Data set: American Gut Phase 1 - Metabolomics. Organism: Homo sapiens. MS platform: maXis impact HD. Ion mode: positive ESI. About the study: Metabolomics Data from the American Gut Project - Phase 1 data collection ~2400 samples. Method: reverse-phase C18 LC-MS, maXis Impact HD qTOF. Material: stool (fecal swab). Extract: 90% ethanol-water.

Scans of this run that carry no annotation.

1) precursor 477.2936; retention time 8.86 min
98.9840 (100), 309.1052 (17), 253.0404 (14), 435.3628 (11), 267.1722 (11), 100.9892 (10), 116.9882 (10), 365.1643 (9), 477.2914 (8), 421.2307 (8)

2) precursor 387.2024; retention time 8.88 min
387.2024 (100), 339.3525 (15), 341.1944 (9), 385.2579 (7), 77.0055 (7), 123.1111 (7), 187.1522 (6), 322.3124 (6), 353.2731 (6), 233.2139 (6)

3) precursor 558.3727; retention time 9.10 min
87.0428 (100), 558.3807 (79), 503.3382 (59), 157.0997 (33), 392.2107 (32), 391.1991 (30), 166.1319 (29), 447.2296 (28), 288.0417 (27), 158.0449 (25)

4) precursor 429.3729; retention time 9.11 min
429.3762 (100), 427.3017 (71), 165.0923 (66), 165.0532 (15), 163.1093 (14), 205.1208 (12), 191.1083 (12), 147.0827 (10), 99.1237 (10), 177.1089 (10)

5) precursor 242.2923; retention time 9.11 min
85.1008 (100), 240.7691 (19), 153.1615 (17)

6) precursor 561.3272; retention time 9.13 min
310.3120 (100), 282.2795 (92), 299.3051 (16), 327.3337 (12), 559.3793 (12), 281.2951 (9), 309.3253 (8), 561.3196 (7), 283.2792 (5), 311.3161 (5)

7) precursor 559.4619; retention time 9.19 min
227.2004 (100), 228.2075 (26), 367.3539 (10), 309.3241 (8), 124.0885 (7), 415.3762 (7), 310.2945 (6), 556.4042 (6), 516.3180 (6), 557.3627 (6)

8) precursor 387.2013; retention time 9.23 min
387.2013 (100), 385.2524 (22), 283.1552 (17), 109.0740 (10), 183.1154 (8), 322.3213 (8), 385.1837 (8), 287.1419 (8), 153.0881 (8), 340.3021 (7)

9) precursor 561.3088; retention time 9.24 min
282.2796 (100), 310.3107 (84), 559.3801 (48), 227.2009 (13), 87.0419 (12), 299.3076 (11), 281.2934 (8), 117.0919 (7), 559.5438 (5), 228.1993 (5)

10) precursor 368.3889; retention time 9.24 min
368.3897 (100), 183.1870 (27), 349.3107 (13), 184.1810 (11), 286.2544 (11), 95.0125 (9), 151.1490 (9), 328.3441 (9), 210.9953 (9), 350.3535 (9)

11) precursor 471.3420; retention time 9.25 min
468.2549 (100), 469.4449 (92), 469.3610 (85), 468.3498 (75), 171.1188 (67), 452.4070 (67), 175.1313 (65), 228.1184 (60), 249.2625 (60), 98.9810 (58)

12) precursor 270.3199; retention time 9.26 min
270.3169 (100), 230.1399 (8), 109.1004 (7), 253.1873 (6), 211.1642 (6), 155.9693 (6), 233.2238 (5), 235.2033 (5), 85.0980 (4), 209.1348 (4)

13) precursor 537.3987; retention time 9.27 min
282.2797 (100), 283.2836 (18), 87.0459 (17), 299.3096 (16), 223.0685 (15), 101.0715 (12), 281.2975 (10), 535.4996 (8), 282.2441 (7), 286.0257 (7)

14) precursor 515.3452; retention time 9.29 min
98.9837 (100), 289.0849 (86), 513.3248 (73), 430.3046 (71), 269.1566 (70), 225.2461 (62), 364.1702 (61), 275.1628 (52), 213.1644 (50), 228.1994 (50)

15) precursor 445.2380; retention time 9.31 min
445.2424 (100), 443.3253 (65), 308.2996 (11), 233.2283 (10), 139.0724 (9), 307.2958 (9), 287.1808 (8), 329.1958 (8), 429.3610 (8), 165.0610 (8)

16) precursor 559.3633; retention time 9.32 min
124.0861 (100), 557.3885 (71), 203.1271 (64), 556.5309 (57), 539.3698 (54), 233.1780 (47), 538.5260 (47), 515.3132 (46), 503.0280 (43), 284.2902 (41)

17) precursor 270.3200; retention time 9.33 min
270.3174 (100), 146.1001 (6), 85.0994 (4), 233.1543 (4), 253.1776 (4), 151.1120 (4), 149.1122 (4), 158.1530 (3)

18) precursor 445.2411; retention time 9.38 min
443.3318 (100), 445.2373 (91), 399.2316 (17), 442.4287 (12), 442.3607 (10), 183.0592 (9), 106.0735 (9), 400.2397 (9), 160.0469 (8), 196.1247 (8)

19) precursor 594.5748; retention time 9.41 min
236.2362 (100), 576.5696 (41), 87.0428 (31), 310.3081 (26), 577.5646 (24), 309.3333 (17), 237.2384 (15), 282.2794 (13), 227.2029 (11), 233.1680 (10)

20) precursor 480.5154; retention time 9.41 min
480.5184 (100), 478.4385 (18), 465.3692 (6), 308.9527 (6), 421.1983 (6), 478.3568 (6), 114.0515 (6), 145.1178 (5), 477.4380 (5), 98.9832 (5)

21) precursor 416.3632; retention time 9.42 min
416.3672 (100), 151.0753 (56), 119.0831 (13), 150.0669 (12), 152.0774 (9), 247.1811 (8), 95.0871 (7), 413.4090 (7), 98.1061 (7), 413.5052 (6)

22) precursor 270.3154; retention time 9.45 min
270.3189 (100), 85.1007 (16), 226.2504 (9), 251.1996 (6), 145.1007 (5)

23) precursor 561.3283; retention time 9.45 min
561.3234 (100), 282.2772 (62), 559.3756 (51), 310.3137 (29), 299.3053 (18), 124.0890 (17), 309.3236 (12), 517.3335 (10), 558.5023 (10), 515.3118 (9)

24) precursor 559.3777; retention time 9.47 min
559.3845 (100), 124.0843 (20), 87.0443 (17), 556.5282 (11), 254.2518 (10), 111.1183 (9), 556.3845 (8), 284.3107 (8), 556.5628 (8), 557.5289 (7)

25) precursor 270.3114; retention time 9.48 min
85.1024 (100), 228.2325 (78), 243.2461 (70), 158.1457 (65), 214.2175 (65), 254.2414 (59), 215.1272 (54)

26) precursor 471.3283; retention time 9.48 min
471.3300 (100), 98.9828 (12), 469.3297 (7), 469.3574 (7), 101.0417 (6), 303.8264 (5), 317.2482 (5), 468.4414 (5), 300.2010 (5), 450.4054 (5)

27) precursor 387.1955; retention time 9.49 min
387.1975 (100), 385.2548 (56), 385.3653 (12), 369.0019 (9), 249.0234 (7), 296.3328 (7), 214.0479 (7), 129.0604 (7), 356.6809 (6), 357.1961 (6)

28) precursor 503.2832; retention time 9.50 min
503.2819 (100), 501.3781 (17), 501.3463 (16), 457.2723 (15), 237.1852 (12), 129.0900 (10), 252.2859 (9), 166.0993 (8), 122.0715 (8), 175.1307 (7)

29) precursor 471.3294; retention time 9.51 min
471.3298 (100), 468.4325 (14), 87.0441 (8), 390.3329 (8), 171.1374 (7), 242.2920 (6), 469.4089 (6), 251.0520 (6), 253.1869 (6), 469.3218 (6)

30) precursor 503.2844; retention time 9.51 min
503.2806 (100), 501.3381 (17), 483.3249 (8), 196.0397 (8), 133.0837 (7), 399.2355 (7), 485.7824 (7), 225.1227 (7), 447.2863 (7), 457.2663 (7)

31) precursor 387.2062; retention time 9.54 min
387.2006 (100), 385.2580 (24), 371.2296 (8), 282.2784 (5), 93.0107 (5), 143.0904 (5), 86.0623 (5), 304.3045 (5), 313.2180 (5), 97.0634 (5)

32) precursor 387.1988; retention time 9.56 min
387.2036 (100), 385.2579 (29), 341.2026 (23), 368.3691 (10), 339.3762 (10), 261.2004 (9), 326.2456 (8), 373.2307 (8), 339.3433 (7), 226.0422 (7)

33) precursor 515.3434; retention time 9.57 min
435.3572 (100), 512.5143 (73), 190.8990 (62), 264.8520 (60), 299.0717 (60), 98.9807 (58), 178.1163 (58), 497.3948 (58), 84.0473 (49), 273.2286 (49)

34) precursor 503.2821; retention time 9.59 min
503.2824 (100), 457.2749 (31), 501.3450 (19), 399.2361 (14), 479.3156 (12), 400.2315 (9), 393.1645 (8), 263.2044 (7), 419.9976 (7), 501.4622 (7)

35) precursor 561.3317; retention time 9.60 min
559.3793 (100), 282.2781 (20), 310.3094 (15), 559.5887 (12), 515.3201 (7), 559.5095 (7), 367.2448 (7), 124.0868 (6), 299.3079 (5), 513.6854 (5)

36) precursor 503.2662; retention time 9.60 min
501.3686 (100), 161.1011 (62), 457.2792 (59), 501.4370 (55), 195.1203 (54), 87.0408 (48), 400.2350 (48), 181.1182 (45), 255.2307 (43), 249.1760 (39)

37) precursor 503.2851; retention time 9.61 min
503.2818 (100), 457.2729 (21), 501.3367 (17), 501.3771 (15), 87.0419 (9), 151.0958 (9), 485.4264 (7), 235.1727 (7), 499.3614 (7), 122.8975 (6)

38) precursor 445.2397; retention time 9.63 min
445.2416 (100), 443.3346 (59), 399.2329 (15), 226.1400 (9), 381.3486 (8), 93.0633 (7), 247.0015 (6), 415.9623 (6), 416.2285 (6), 359.0385 (6)

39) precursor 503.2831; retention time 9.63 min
503.2807 (100), 501.3781 (22), 247.1835 (10), 457.2671 (9), 501.3380 (8), 241.2758 (7), 324.3373 (7), 341.1946 (5), 219.0269 (5), 311.2906 (4)

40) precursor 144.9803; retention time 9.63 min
121.9657 (100), 144.9829 (14), 131.9644 (10), 99.0641 (7), 123.9663 (4)

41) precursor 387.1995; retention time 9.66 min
387.1981 (100), 385.2603 (44), 160.0813 (14), 172.1212 (7), 342.2055 (6), 371.2288 (6), 223.0737 (5), 207.0351 (5), 142.1240 (4), 341.1958 (4)

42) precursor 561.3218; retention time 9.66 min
559.3809 (100), 561.3225 (87), 310.3133 (31), 515.3203 (15), 124.0876 (12), 282.2775 (11), 281.2911 (8), 264.2697 (6), 233.1653 (6), 274.2650 (6)

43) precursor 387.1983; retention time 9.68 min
387.1983 (100), 385.2863 (28), 385.2484 (13), 114.0998 (7), 261.1786 (6), 121.1008 (6), 228.1700 (5), 283.1506 (5), 313.1929 (5), 385.3540 (5)

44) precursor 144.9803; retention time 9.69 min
121.9662 (100), 144.9814 (29), 131.9617 (13), 104.0501 (7), 122.9679 (3)

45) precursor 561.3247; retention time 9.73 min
561.3282 (100), 559.3814 (71), 282.2860 (14), 559.5161 (10), 255.2265 (7), 558.9416 (6), 515.3189 (6), 186.1240 (5), 256.2148 (5), 284.2916 (5)

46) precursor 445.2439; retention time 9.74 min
445.2413 (100), 443.3330 (48), 443.2831 (16), 443.3739 (11), 399.2419 (9), 140.0140 (8), 409.3027 (7), 123.1178 (6), 341.1978 (6), 443.7235 (6)

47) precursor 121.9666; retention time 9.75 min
121.9653 (100), 108.5116 (13)

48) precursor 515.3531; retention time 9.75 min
515.3602 (100), 513.3860 (7), 133.0856 (6), 467.3915 (6), 273.2452 (5), 471.8053 (5), 512.4884 (5), 495.8391 (5), 319.0742 (5), 470.3632 (5)

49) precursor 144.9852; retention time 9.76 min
121.9656 (100), 131.9612 (24), 122.9686 (11), 124.9677 (4), 128.0687 (3)

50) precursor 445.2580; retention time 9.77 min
443.3297 (100), 399.2392 (33), 430.0842 (12), 400.2394 (11), 243.0643 (11), 223.0641 (9), 358.8297 (7), 442.3172 (7)

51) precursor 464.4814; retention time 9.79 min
464.4798 (100), 177.1116 (21), 174.0755 (14), 461.9005 (11), 133.0867 (9), 226.1862 (9), 349.3689 (8), 446.4662 (8), 461.3858 (8), 277.2152 (8)

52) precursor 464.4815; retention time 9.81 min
464.4867 (100), 115.0743 (13), 301.0634 (10), 312.3733 (10), 451.3258 (10), 170.1879 (9), 313.3717 (9), 349.0495 (9), 371.1101 (9), 81.0677 (8)

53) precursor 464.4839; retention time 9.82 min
464.4815 (100), 89.0623 (5), 391.1649 (5), 189.1272 (4), 214.2483 (4), 320.7271 (4), 227.1987 (4), 295.2045 (4), 310.3452 (4), 208.2054 (3)

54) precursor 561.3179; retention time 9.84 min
561.3214 (100), 559.3808 (73), 559.5252 (20), 282.2783 (14), 559.4465 (8), 489.3669 (6), 411.2824 (5), 559.2557 (5), 87.0471 (5), 335.2512 (5)

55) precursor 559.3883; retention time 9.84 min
124.0895 (100), 87.0408 (75), 557.3777 (66), 557.4385 (66), 226.1174 (63), 515.2918 (60), 175.0730 (52), 478.8994 (42), 269.2242 (40), 469.3148 (40)

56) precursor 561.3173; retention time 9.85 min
559.3817 (100), 559.5168 (38), 310.3105 (33), 515.3186 (23), 282.2848 (19), 515.2809 (12), 117.0937 (11), 280.3214 (11), 283.2597 (10), 558.4348 (10)

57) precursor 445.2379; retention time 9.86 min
445.2398 (100), 443.3351 (68), 399.2244 (29), 443.2994 (29), 341.1880 (13), 149.0259 (11), 319.0507 (10), 262.9944 (9), 390.3166 (9), 443.6666 (8)

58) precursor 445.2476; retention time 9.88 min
445.2419 (100), 443.3311 (33), 399.2350 (11), 341.2023 (4), 237.2375 (3), 293.2047 (3), 185.0784 (3), 230.7780 (3), 327.2640 (3), 375.2791 (3)

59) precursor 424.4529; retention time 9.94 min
424.4547 (100), 422.3733 (13), 378.3253 (11), 90.9744 (10), 412.3833 (8), 87.0418 (8), 177.1379 (8), 242.2891 (8), 200.1986 (7), 379.3159 (7)

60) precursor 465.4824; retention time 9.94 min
465.4804 (100), 220.2136 (14), 227.2020 (13), 463.2921 (11), 446.4626 (10), 463.4526 (10), 447.4751 (9), 416.2650 (9), 131.0807 (8), 366.3539 (8)

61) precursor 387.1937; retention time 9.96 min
385.2538 (100), 341.1964 (63), 226.2076 (25), 299.0607 (25), 340.1595 (25), 338.3349 (24), 97.1008 (20), 341.1618 (20), 385.0414 (19), 353.1908 (17)

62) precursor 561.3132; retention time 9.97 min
559.3826 (100), 282.2795 (20), 515.3098 (13), 559.5322 (13), 558.3594 (9), 310.3071 (8), 519.6005 (8), 513.5303 (6), 225.1099 (6), 227.1996 (6)

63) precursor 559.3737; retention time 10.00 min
515.3221 (100), 556.3581 (76), 87.0456 (49), 80.9485 (41), 198.0201 (40), 108.0861 (33), 203.1167 (33), 487.6651 (32), 457.2886 (30), 474.3669 (29)

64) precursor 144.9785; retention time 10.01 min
121.9658 (100), 131.9613 (11)

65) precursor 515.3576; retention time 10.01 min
515.3543 (100), 513.3358 (19), 469.3062 (14), 474.9713 (11), 256.2681 (10), 357.3504 (10), 471.3235 (10), 311.3057 (9), 513.4993 (7), 106.9661 (7)

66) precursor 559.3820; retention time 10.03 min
559.3838 (100), 87.0444 (10), 556.3693 (8), 469.3333 (8), 457.2910 (8), 557.4926 (8), 515.3199 (8), 337.2346 (6), 557.3672 (5), 133.0897 (5)

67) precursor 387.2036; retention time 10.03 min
387.2015 (100), 385.2582 (32), 341.1978 (15), 365.7888 (9), 377.2315 (8), 185.9420 (6), 227.1948 (6), 220.9794 (5), 123.0434 (5), 283.1435 (4)

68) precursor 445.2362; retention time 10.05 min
445.2398 (100), 399.2351 (24), 443.3339 (24), 404.9922 (7), 395.3642 (7), 253.1439 (6), 90.9760 (6), 107.9676 (6), 117.0901 (5), 342.1609 (5)

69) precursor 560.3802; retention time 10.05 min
560.3843 (100), 310.3104 (42), 124.0900 (36), 393.2165 (33), 282.2838 (22), 389.3297 (19), 125.0574 (19), 289.0085 (17), 516.3347 (16), 149.0998 (15)

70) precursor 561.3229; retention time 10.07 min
561.3281 (100), 559.3819 (71), 282.2792 (15), 559.3373 (13), 559.5323 (13), 124.0833 (7), 491.4330 (6), 559.4386 (5), 559.2974 (5), 311.9427 (4)

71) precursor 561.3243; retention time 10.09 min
561.3276 (100), 559.3787 (49), 282.2819 (10), 515.3361 (8), 559.5131 (7), 226.1232 (6), 542.5497 (5), 511.3434 (5), 310.3200 (4), 345.3152 (4)

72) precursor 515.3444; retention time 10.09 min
98.9825 (100), 81.0302 (73), 469.3193 (67), 209.1933 (61), 480.2494 (59), 513.5405 (57), 470.3292 (55), 495.3712 (53), 470.9911 (47), 436.3604 (41)

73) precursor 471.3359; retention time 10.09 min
121.0684 (100), 393.8233 (95), 326.8255 (81), 212.2451 (76), 373.1711 (68), 179.1031 (62), 250.0913 (51), 226.1797 (49), 429.2732 (49)

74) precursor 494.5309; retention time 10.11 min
494.5349 (100), 126.0869 (11), 124.9381 (11), 98.9802 (10), 256.2651 (10), 489.7905 (9), 358.2299 (8), 457.3581 (8), 324.8258 (8), 283.2640 (7)

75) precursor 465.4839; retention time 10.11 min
465.4866 (100), 227.2009 (12), 463.3042 (7), 239.1201 (7), 364.3129 (7), 446.4616 (6), 349.3850 (6), 107.0725 (5), 262.2611 (5), 240.1454 (4)

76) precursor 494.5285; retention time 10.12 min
492.3013 (100), 242.2452 (85), 489.7990 (85), 267.1736 (81), 437.2289 (77), 377.3287 (74), 98.9777 (72), 280.8734 (62), 351.1765 (60), 81.0699 (57)

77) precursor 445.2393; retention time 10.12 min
445.2449 (100), 443.3311 (15), 399.2373 (10), 443.2566 (8), 318.2862 (4), 135.0823 (4), 228.0322 (3), 305.1629 (3), 299.1456 (3), 397.9675 (3)

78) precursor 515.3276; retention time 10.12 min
513.3390 (100), 221.1901 (94), 87.0416 (91), 461.0098 (88), 98.9853 (85), 513.4031 (85), 510.5666 (82), 512.5027 (82), 304.9799 (73), 512.3674 (70)

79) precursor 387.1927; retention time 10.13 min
387.1955 (100), 385.2574 (40), 341.2014 (15), 385.1517 (9), 338.3258 (6), 339.3528 (6), 311.1390 (5), 371.2216 (4), 318.9912 (4), 343.1725 (4)

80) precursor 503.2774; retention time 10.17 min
501.3392 (100), 457.2721 (54), 224.1365 (47), 354.7868 (47), 163.1472 (46), 313.9166 (41), 457.2472 (41), 336.9846 (37), 411.2738 (37), 459.9642 (37)

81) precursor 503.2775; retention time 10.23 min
503.2820 (100), 457.2855 (17), 501.3353 (11), 458.2913 (10), 399.2307 (9), 501.2865 (8), 423.6812 (6), 362.2900 (5), 335.1799 (5), 438.1920 (5)

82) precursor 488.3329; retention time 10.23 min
488.3322 (100), 283.2627 (38), 485.3448 (28), 485.4204 (22), 388.2545 (21), 295.1731 (20), 369.2091 (17), 341.0971 (16), 149.1333 (15), 231.1950 (15)

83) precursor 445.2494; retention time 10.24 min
443.3439 (100), 443.2994 (76), 399.2353 (40), 367.2982 (30), 236.0569 (24), 381.2002 (19), 125.0344 (18), 400.2479 (18), 381.3116 (17), 419.3257 (16)

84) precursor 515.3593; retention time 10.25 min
515.3544 (100), 282.1649 (7), 414.9431 (6), 84.0446 (6), 368.9221 (6), 446.2355 (5), 161.1375 (5), 513.5063 (5), 304.1650 (4), 375.1471 (4)

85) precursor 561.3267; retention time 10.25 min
561.3275 (100), 559.3812 (79), 559.5237 (34), 515.3164 (15), 457.2772 (11), 310.3137 (9), 474.2823 (6), 125.0923 (6), 487.3389 (6), 558.2651 (6)

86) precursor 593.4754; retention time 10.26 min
593.4714 (100), 591.4180 (19), 310.3129 (19), 284.2937 (16), 591.3676 (12), 213.0133 (10), 226.2204 (10), 311.2992 (10), 147.1141 (9), 236.2304 (9)

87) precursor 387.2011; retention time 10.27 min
387.1993 (100), 385.2621 (31), 385.2138 (11), 363.7368 (10), 341.2083 (10), 133.0848 (8), 295.1840 (6), 344.8067 (6), 385.3785 (6), 218.9254 (6)

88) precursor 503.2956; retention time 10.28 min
501.3770 (100), 457.2738 (98), 399.2325 (78), 501.3346 (75), 501.4177 (35), 205.1633 (34), 237.2217 (34), 501.4647 (30), 370.3245 (28), 312.7564 (24)

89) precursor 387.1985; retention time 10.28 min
387.1969 (100), 385.2542 (31), 341.1757 (14), 104.0809 (12), 329.1822 (10), 116.9927 (9), 117.0896 (7), 197.0936 (6), 295.1920 (6), 283.1550 (6)

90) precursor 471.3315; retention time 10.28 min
471.3287 (100), 262.7947 (11), 411.2025 (11), 433.0161 (10), 94.0676 (10), 469.1346 (9), 201.0589 (8), 158.0873 (8), 309.1735 (8), 468.8297 (8)

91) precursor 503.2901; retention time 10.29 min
503.2833 (100), 501.3737 (11), 501.3376 (9), 457.2716 (8), 501.4341 (5), 399.1924 (5), 501.2473 (4), 299.1501 (4), 191.1456 (3), 501.5139 (3)

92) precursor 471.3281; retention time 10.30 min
471.3282 (100), 468.4184 (9), 230.2350 (8), 144.0861 (8), 141.1628 (7), 158.0888 (7), 102.1281 (6), 469.3983 (6), 218.9271 (5), 407.9986 (5)

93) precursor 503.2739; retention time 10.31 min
503.2806 (100), 457.2796 (7), 501.3492 (7), 399.2415 (6), 501.2994 (5), 320.3020 (4), 458.2831 (4), 346.8727 (4), 95.0859 (4), 168.0736 (4)

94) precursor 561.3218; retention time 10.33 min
561.3243 (100), 559.3806 (71), 559.5198 (14), 282.2876 (10), 515.3256 (9), 500.9971 (8), 479.3384 (6), 362.2906 (6), 321.8094 (5), 467.3282 (5)

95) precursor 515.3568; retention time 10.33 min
515.3572 (100), 512.3900 (9), 135.1075 (5), 512.5395 (5), 97.0982 (5), 477.0028 (4), 348.0785 (4), 513.3662 (4), 497.4800 (3)

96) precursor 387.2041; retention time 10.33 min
387.2019 (100), 385.2557 (30), 339.3495 (16), 295.1837 (13), 341.2037 (13), 385.3030 (7), 385.3355 (7), 133.0579 (7), 329.1774 (7), 342.1968 (7)

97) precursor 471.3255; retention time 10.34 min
471.3304 (100), 188.0962 (13), 211.0386 (13), 469.3258 (13), 413.2554 (10), 469.4711 (10), 469.7737 (10), 351.1996 (9), 468.5606 (9), 321.2795 (8)

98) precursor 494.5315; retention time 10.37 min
494.5387 (100), 98.9837 (12), 144.0789 (12), 477.8511 (12), 157.1254 (11), 459.8096 (10), 432.9897 (9), 381.7842 (8), 236.8643 (7), 242.2505 (7)

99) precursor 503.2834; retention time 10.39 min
503.2814 (100), 457.2786 (19), 201.1159 (5), 501.3310 (5), 281.1299 (5), 174.0128 (4), 335.2339 (4), 488.3351 (4), 121.0998 (4), 501.4372 (4)

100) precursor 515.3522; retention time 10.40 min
515.3549 (100), 513.3436 (5), 84.0785 (5), 311.2994 (4), 314.7007 (4), 469.3144 (3), 206.1520 (3), 235.2206 (3), 260.1213 (3), 490.9362 (3)
